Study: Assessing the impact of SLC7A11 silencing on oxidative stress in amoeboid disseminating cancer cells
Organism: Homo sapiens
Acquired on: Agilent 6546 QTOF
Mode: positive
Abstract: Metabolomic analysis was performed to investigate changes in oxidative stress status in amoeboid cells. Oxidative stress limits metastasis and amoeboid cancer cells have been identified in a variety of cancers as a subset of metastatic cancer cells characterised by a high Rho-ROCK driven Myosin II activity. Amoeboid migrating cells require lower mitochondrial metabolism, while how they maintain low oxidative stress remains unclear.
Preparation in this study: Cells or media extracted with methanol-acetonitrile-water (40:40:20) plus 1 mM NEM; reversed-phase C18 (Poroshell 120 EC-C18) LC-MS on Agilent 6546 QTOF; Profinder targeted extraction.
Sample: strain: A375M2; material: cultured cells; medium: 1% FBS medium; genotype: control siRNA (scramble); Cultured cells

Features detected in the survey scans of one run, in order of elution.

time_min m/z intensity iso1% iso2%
2.12 198.962 5.6e3 - -
2.14 420.855 6.7e3 - -
2.17 648.753 6.8e3 - -
2.19 396.894 8.6e3 - -
2.20 196.916 1.6e4 - -
2.22 236.909 5.8e3 - -
2.25 212.879 1.0e4 - -
2.25 126.936 9.7e3 - -
2.25 304.886 6.6e3 - -
2.27 252.865 6.2e3 - -
2.29 214.927 2.3e4 - -
2.29 230.890 1.5e4 - -
2.29 321.872 5.8e3 - -
2.32 109.943 1.3e4 - -
2.34 246.934 1.8e4 - -
2.34 118.927 1.0e4 - -
2.34 764.790 6.3e3 - -
2.35 456.826 1.0e4 - -
2.37 450.810 1.2e4 - -
2.39 174.877 6.0e3 - -
2.40 117.931 1.5e4 - -
2.40 224.886 7.8e3 - -
2.42 258.881 9.3e3 - -
2.44 434.844 2.0e4 - -
2.44 252.865 6.2e3 - -
2.47 786.772 5.2e3 - -
2.49 218.889 1.1e4 - -
2.49 959.962 9.7e3 - -
2.50 353.341 5.5e3 - -
2.50 226.897 5.2e3 - -
2.52 374.916 9.7e3 - -
2.54 396.897 8.8e3 - -
2.54 206.928 5.4e3 - -
2.55 298.869 1.9e4 - -
2.55 196.916 1.5e4 - -
2.55 271.916 5.8e3 - -
2.57 216.921 5.6e3 - -
2.59 233.890 8.1e3 - -
2.60 242.916 8.9e3 - -
2.62 236.909 6.0e3 - -
2.65 642.738 6.4e3 - -
2.67 144.101 6.5e3 - -
2.69 218.186 7.2e3 - -
2.69 414.851 5.5e3 - -
2.70 203.232 9.5e3 - -
2.70 550.868 7.1e3 - -
2.70 418.868 6.0e3 - -
2.72 282.892 1.8e4 22 16
2.72 118.947 1.4e4 - -
2.72 396.886 1.1e4 28 -
2.72 572.836 6.7e3 - -
2.72 316.879 5.2e3 - -
2.74 594.805 6.5e3 45 59
2.74 217.913 6.4e3 - -
2.74 258.917 5.5e3 - -
2.75 240.967 1.3e4 - -
2.75 189.935 9.9e3 32 -
2.75 418.851 6.3e3 - -
2.77 464.847 9.7e3 - -
2.77 220.922 9.6e3 - -
2.77 131.472 9.5e3 - -
2.77 378.863 5.5e3 - -
2.79 307.941 1.7e4 - -
2.79 221.956 8.1e3 - -
2.79 309.391 6.9e3 - -
2.79 344.097 6.6e3 31 -
2.79 532.822 5.4e3 - -
2.80 111.459 1.4e4 - -
2.80 216.950 8.0e3 - -
2.80 145.945 6.1e3 - -
2.80 190.934 5.6e3 - -
2.82 120.953 1.3e4 - -
2.82 241.964 1.0e4 - -
2.82 244.945 1.0e4 20 -
2.84 266.926 1.8e4 25 32
2.84 144.946 1.4e4 - -
2.84 286.914 1.4e4 24 -
2.84 308.891 1.0e4 - -
2.84 162.919 9.0e3 - -
2.84 297.906 7.2e3 - -
2.84 418.843 6.9e3 28 -
2.84 143.969 5.7e3 - -
2.84 190.898 5.4e3 - -
2.84 534.820 5.4e3 37 -
2.85 209.925 2.1e4 33 -
2.85 111.957 1.5e4 - -
2.85 210.923 1.2e4 - -
2.85 334.889 1.0e4 - -
2.85 244.911 7.0e3 - -
2.85 418.856 6.5e3 - -
2.85 448.869 6.3e3 - -
2.85 115.956 6.2e3 - -
2.85 336.887 6.1e3 - -
2.85 119.964 6.0e3 - -
2.85 308.942 5.9e3 - -
2.85 222.907 5.4e3 - -
2.85 142.923 5.2e3 - -
2.87 100.963 2.4e4 15 -
2.87 138.972 1.5e4 - -
2.87 200.919 1.4e4 32 -
2.87 101.953 1.3e4 - -
2.87 220.909 1.2e4 - -
2.87 130.949 1.1e4 - -
2.87 309.891 8.5e3 - -
2.87 243.912 6.5e3 - -
2.87 309.939 6.4e3 - -
2.87 124.961 6.3e3 - -
2.87 102.951 5.3e3 - -
2.87 222.941 5.2e3 - -
2.89 288.897 8.2e3 - -
2.90 334.902 7.6e3 - -
2.90 222.889 6.4e3 - -
2.92 310.890 1.2e4 - -
2.92 220.935 6.3e3 - -
2.94 332.873 1.0e4 - -
2.94 400.861 9.5e3 - -
2.94 428.929 8.9e3 - -
2.94 204.956 8.6e3 - -
2.94 722.856 7.0e3 - -
2.94 126.127 6.9e3 - -
2.95 164.920 2.7e4 - -
2.95 272.944 2.0e4 15 16
2.95 680.866 1.4e4 - -
2.95 408.918 1.1e4 - -
2.95 468.848 1.0e4 - -
2.95 340.931 9.3e3 - -
2.95 816.840 8.3e3 - -
2.95 612.879 7.8e3 - -
2.95 884.828 7.0e3 - -
2.95 544.892 6.9e3 - -
2.95 476.906 6.2e3 - -
2.95 776.802 6.1e3 - -
2.95 288.918 6.0e3 - -
2.95 368.882 5.8e3 - -
2.95 436.868 5.3e3 - -
2.97 498.899 2.5e4 - -
2.97 264.898 2.4e4 - -
2.97 634.874 2.1e4 - -
2.97 332.884 9.3e3 - -
2.97 748.853 9.0e3 - -
2.97 604.823 9.0e3 - -
2.97 536.834 8.6e3 - -
2.97 740.798 7.8e3 - -
2.97 672.811 7.3e3 - -
2.97 1034.740 6.8e3 - -
2.97 876.773 6.8e3 - -
2.97 952.818 6.2e3 - -
2.97 808.784 6.2e3 - -
2.97 162.950 5.9e3 - -
2.97 514.873 5.4e3 - -
2.97 944.756 5.3e3 - -
2.99 242.924 2.7e4 - -
2.99 158.964 2.6e4 - -
2.99 838.834 2.5e4 - -
2.99 490.841 2.4e4 - -
2.99 566.887 2.3e4 - -
2.99 422.854 2.1e4 - -
2.99 762.790 1.9e4 - -
2.99 906.821 1.7e4 - -
2.99 694.802 1.7e4 - -
2.99 626.816 1.7e4 - -
2.99 830.777 1.6e4 - -
2.99 558.829 1.6e4 - -
2.99 974.809 1.6e4 - -
2.99 898.764 1.3e4 - -
2.99 1042.795 8.3e3 - -
2.99 854.803 7.6e3 - -
2.99 378.898 7.5e3 - -
2.99 786.822 6.4e3 - -
2.99 718.833 6.4e3 - -
2.99 294.938 6.4e3 - -
2.99 106.950 5.8e3 - -
2.99 778.758 5.7e3 - -
3.02 322.886 2.5e4 - -
3.02 288.859 2.1e4 - -
3.02 328.852 2.0e4 - -
3.02 180.903 1.0e4 - -
3.02 202.885 8.4e3 - -
3.04 306.870 1.4e4 - -
3.04 244.870 6.8e3 - -
3.20 441.175 1.2e4 15 -
3.20 463.156 6.8e3 - -
3.22 515.211 1.5e4 26 -
3.22 338.049 6.5e3 - -
3.22 130.050 6.2e3 - -
3.24 164.029 2.1e4 - -
3.27 355.946 1.5e4 - -
3.27 383.040 1.4e4 - -
3.27 206.055 1.3e4 - -
3.27 170.042 8.5e3 - -
3.27 273.961 7.2e3 - -
3.27 462.981 6.8e3 - -
3.27 546.962 6.8e3 - -
3.27 205.067 6.4e3 - -
3.27 169.058 5.7e3 - -
3.27 574.058 5.5e3 - -
3.29 405.022 2.1e4 12 -
3.29 333.964 1.9e4 - -
3.29 102.055 1.1e4 - -
3.29 596.038 9.3e3 - -
3.29 524.981 8.6e3 20 -
3.29 229.980 8.5e3 - -
3.30 271.964 1.8e4 - -
3.30 140.068 9.1e3 - -
3.30 246.180 7.5e3 - -
3.32 399.143 1.1e4 15 -
3.32 180.903 9.2e3 - -
3.32 219.026 6.6e3 - -
3.34 142.948 1.1e4 - -
3.35 652.051 2.0e4 23 8
3.35 674.032 1.9e4 21 -
3.35 119.060 1.9e4 12 -
3.35 125.047 1.0e4 - -
3.35 630.069 1.0e4 26 -
3.35 426.991 9.1e3 - -
3.35 110.060 8.7e3 - -
3.35 108.044 7.0e3 - -
3.35 264.899 6.3e3 - -
3.35 793.990 6.1e3 - -
3.37 731.991 5.3e3 29 42
3.40 370.050 1.4e4 - -
3.40 474.035 1.1e4 - -
3.40 412.035 8.3e3 - -
3.40 244.078 6.2e3 - -
3.40 336.065 5.4e3 - -
3.42 314.084 2.6e4 15 -
3.42 274.092 1.2e4 - -
3.42 292.102 1.1e4 - -
3.42 365.104 6.1e3 - -
3.44 166.062 1.6e4 - -
3.45 113.029 2.2e4 - -
3.45 595.929 2.2e4 13 -
3.45 129.065 1.1e4 - -
3.45 693.905 1.0e4 - -
3.45 671.926 9.7e3 35 -
3.45 715.887 9.4e3 20 -
3.45 126.037 8.0e3 - -
3.45 922.006 7.0e3 - -
3.45 771.893 5.6e3 - -
3.47 545.951 1.7e4 14 -
3.47 1058.958 1.3e4 32 -
3.47 1080.938 1.2e4 - -
3.47 1036.978 1.1e4 40 -
3.47 280.898 1.0e4 - -
3.47 727.927 9.0e3 - -
3.47 671.921 7.5e3 45 -
3.47 749.911 6.8e3 - -
3.47 685.280 6.1e3 - -
3.47 1014.996 6.0e3 - -
3.47 1102.916 5.5e3 - -
3.47 410.026 5.4e3 - -
3.49 567.934 1.4e4 16 -
3.50 263.146 1.5e4 - -
3.50 115.050 1.3e4 - -
3.50 683.034 1.3e4 - -
3.50 661.053 1.3e4 - -
3.50 176.040 9.7e3 - -
3.50 705.013 9.4e3 - -
3.50 589.919 9.4e3 - -
3.50 639.071 8.7e3 - -
3.50 170.032 6.8e3 - -
3.52 116.070 2.0e4 - -
3.54 730.236 7.0e3 - -
3.55 471.999 2.6e4 13 -
3.55 335.094 2.5e4 - -
3.55 568.183 1.4e4 33 -
3.55 324.058 1.3e4 - -
3.55 357.249 1.3e4 24 -
3.55 200.931 1.1e4 - -
3.55 141.065 1.1e4 - -
3.55 368.022 1.1e4 - -
3.55 444.031 9.8e3 - -
3.55 250.093 9.4e3 - -
3.55 493.981 8.5e3 - -
3.55 314.963 6.4e3 - -
3.55 155.117 6.4e3 - -
3.55 766.061 6.1e3 - -
3.55 296.952 5.3e3 - -
3.57 152.056 2.7e4 - -
3.57 523.996 2.5e4 17 -
3.57 708.078 2.4e4 32 -
3.57 155.081 2.4e4 - -
3.57 343.233 2.0e4 21 -
3.57 524.056 1.5e4 - -
3.57 110.071 1.4e4 - -
3.57 862.059 1.1e4 - -
3.57 466.012 1.1e4 - -
3.57 119.035 1.0e4 - -
3.57 170.117 9.9e3 - -
3.57 465.983 8.6e3 - -
3.57 565.965 8.4e3 - -
3.57 884.041 8.3e3 - -
3.57 110.060 8.2e3 - -
3.57 370.051 7.8e3 - -
3.57 766.034 7.7e3 33 -
3.57 828.039 7.0e3 - -
3.57 394.929 6.9e3 - -
3.57 100.112 6.8e3 - -
3.57 330.059 6.8e3 - -
3.57 806.055 6.5e3 42 -
3.57 487.994 6.2e3 - -
3.57 392.033 5.6e3 - -
3.57 766.045 5.3e3 - -
3.57 376.918 5.3e3 - -
3.59 183.112 2.7e4 13 -
3.59 589.941 1.6e4 21 10
3.59 252.170 1.1e4 23 -
3.59 167.092 1.0e4 - -
3.59 583.926 9.9e3 - -
3.59 561.943 8.6e3 - -
3.59 101.059 6.6e3 - -
3.59 293.194 6.5e3 - -
3.59 605.908 6.1e3 - -
3.59 828.035 5.9e3 - -
3.60 150.077 2.7e4 - -
3.60 313.223 2.2e4 21 -
3.60 611.924 7.5e3 - -
3.60 146.081 6.8e3 - -
3.60 100.075 6.4e3 - -
3.60 178.086 5.8e3 - -
3.60 282.119 5.6e3 - -
3.62 122.060 1.4e4 - -
3.62 158.117 1.0e4 - -
3.62 235.118 7.3e3 - -
3.62 371.228 6.9e3 - -
3.62 613.157 6.5e3 - -
3.64 115.123 1.8e4 - -
3.64 281.124 7.9e3 - -
3.64 405.208 6.9e3 32 -
3.64 266.185 5.9e3 - -
3.64 102.127 5.5e3 - -
3.65 272.160 2.6e4 14 -
3.65 229.154 1.6e4 10 -
3.65 102.091 1.3e4 - -
3.65 381.081 9.6e3 - -
3.65 316.123 7.0e3 - -
3.65 294.142 6.9e3 - -
3.65 181.097 5.7e3 - -
3.65 192.024 5.2e3 - -
3.67 164.929 2.6e4 - -
3.67 314.206 1.3e4 - -
3.67 206.055 6.7e3 - -
3.67 355.233 6.7e3 - -
3.67 330.201 5.8e3 - -
3.69 200.974 1.2e4 - -
3.69 362.875 1.0e4 - -
3.69 262.128 5.7e3 - -
3.69 248.148 5.2e3 - -
3.70 136.931 2.5e4 - -
3.70 106.065 2.3e4 - -
3.70 241.154 2.2e4 15 -
3.70 203.052 8.2e3 - -
3.70 107.072 7.0e3 - -
3.70 105.044 5.5e3 - -
3.70 137.047 5.2e3 - -
3.70 312.894 5.2e3 - -
3.72 123.067 1.2e4 - -
3.72 446.083 6.1e3 - -
3.74 334.876 8.2e3 - -
3.74 268.104 5.5e3 - -
3.75 424.100 5.8e3 - -
3.77 224.906 1.2e4 - -
3.77 138.066 7.1e3 - -
3.79 462.843 9.4e3 - -
3.79 241.079 8.5e3 - -
3.79 110.071 7.1e3 - -
3.80 130.050 2.7e4 - -
3.80 202.924 2.0e4 - -
3.80 264.898 1.7e4 - -
3.80 162.050 1.0e4 - -
3.80 356.858 7.4e3 - -
3.80 219.097 6.5e3 - -
3.82 212.974 8.3e3 - -
3.82 353.978 6.7e3 - -
3.84 118.086 1.9e4 10 -
3.84 331.996 1.0e4 - -
3.84 140.068 5.7e3 - -
3.85 922.007 2.3e4 27 -
3.85 195.112 1.9e4 - -
3.85 280.091 1.3e4 21 -
3.85 169.097 1.2e4 - -
3.85 363.091 1.2e4 22 -
3.85 259.113 9.4e3 - -
3.85 385.074 7.4e3 - -
3.85 241.117 5.2e3 - -
3.87 440.861 1.1e4 - -
3.87 221.018 7.6e3 - -
3.89 418.878 1.1e4 - -
3.89 258.120 8.5e3 - -
3.92 420.856 6.3e3 - -
3.94 456.827 1.1e4 - -
3.94 396.886 5.8e3 - -
3.95 203.222 8.3e3 - -
4.00 236.909 7.1e3 - -
4.04 196.916 6.7e3 - -
4.05 242.000 8.2e3 - -
4.05 433.928 6.3e3 - -
4.07 218.889 1.0e4 - -
4.12 278.906 6.0e3 - -
4.12 239.966 5.4e3 - -
